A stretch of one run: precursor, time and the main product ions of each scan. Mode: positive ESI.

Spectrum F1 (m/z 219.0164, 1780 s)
(159.0134 100.0)
(144.9977 27.9)
(219.0168 12.2)
(130.9820 7.6)
(141.0007 5.6)
(173.0293 3.9)

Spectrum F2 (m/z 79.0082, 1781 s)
(63.9979 100.0)
(61.0108 34.8)
(62.0186 8.6)
(62.9901 3.5)

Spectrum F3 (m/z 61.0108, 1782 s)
(61.0109 100.0)
(61.0399 54.8)
(61.0650 14.1)
(61.0286 12.7)
(61.0843 12.0)
(61.0480 7.1)

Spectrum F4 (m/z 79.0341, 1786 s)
(63.9979 100.0)
(61.0108 33.8)
(62.0187 8.4)
(62.9901 3.7)

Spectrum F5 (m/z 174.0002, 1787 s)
(160.0138 100.0)
(159.0133 15.0)
(116.9663 13.5)
(159.9848 11.1)
(130.9820 8.0)
(131.9816 7.7)
(131.9533 7.4)
(145.9969 6.6)
(157.9970 5.2)
(117.9662 5.1)
(132.0809 4.8)
(144.9975 3.1)

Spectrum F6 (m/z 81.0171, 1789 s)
(81.0171 100.0)
(65.9937 60.1)
(63.0066 21.6)
(64.0145 5.2)
(79.0543 2.2)
(64.9859 2.0)

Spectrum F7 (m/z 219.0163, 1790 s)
(159.0134 100.0)
(144.9977 27.4)
(219.0167 10.9)
(130.9820 7.4)
(141.0005 6.3)
(205.0012 3.2)
(116.9663 3.1)
(95.0493 3.0)

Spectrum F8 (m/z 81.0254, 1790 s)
(65.9937 100.0)
(63.0066 36.3)
(64.0144 8.4)
(79.0543 3.8)
(64.9859 3.5)

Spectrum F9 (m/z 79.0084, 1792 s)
(63.9979 100.0)
(61.0109 33.8)
(62.0187 8.6)
(62.9901 3.6)

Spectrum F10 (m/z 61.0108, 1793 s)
(61.0109 100.0)
(61.0399 56.4)
(61.0287 13.2)
(61.0650 13.1)
(61.0844 11.8)

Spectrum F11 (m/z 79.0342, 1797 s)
(63.9979 100.0)
(61.0108 34.5)
(62.0186 8.4)
(62.9901 3.4)

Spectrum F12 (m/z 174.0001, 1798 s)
(160.0138 100.0)
(159.0133 14.7)
(116.9663 14.5)
(159.9849 12.0)
(130.9820 9.1)
(145.9970 8.4)
(131.9816 8.0)
(131.9534 7.4)
(117.9662 5.7)
(132.0809 5.2)
(157.9969 4.7)
(144.9976 3.4)

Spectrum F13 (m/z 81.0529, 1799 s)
(65.9937 100.0)
(81.0527 49.6)
(63.0066 36.1)
(64.0144 8.6)
(79.0543 3.9)
(64.9859 3.5)

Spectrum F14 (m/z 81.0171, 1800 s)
(81.0172 100.0)
(65.9937 60.8)
(63.0066 22.0)
(64.0145 5.4)
(79.0543 2.4)
(64.9859 2.1)

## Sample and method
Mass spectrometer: Q Exactive HF
Study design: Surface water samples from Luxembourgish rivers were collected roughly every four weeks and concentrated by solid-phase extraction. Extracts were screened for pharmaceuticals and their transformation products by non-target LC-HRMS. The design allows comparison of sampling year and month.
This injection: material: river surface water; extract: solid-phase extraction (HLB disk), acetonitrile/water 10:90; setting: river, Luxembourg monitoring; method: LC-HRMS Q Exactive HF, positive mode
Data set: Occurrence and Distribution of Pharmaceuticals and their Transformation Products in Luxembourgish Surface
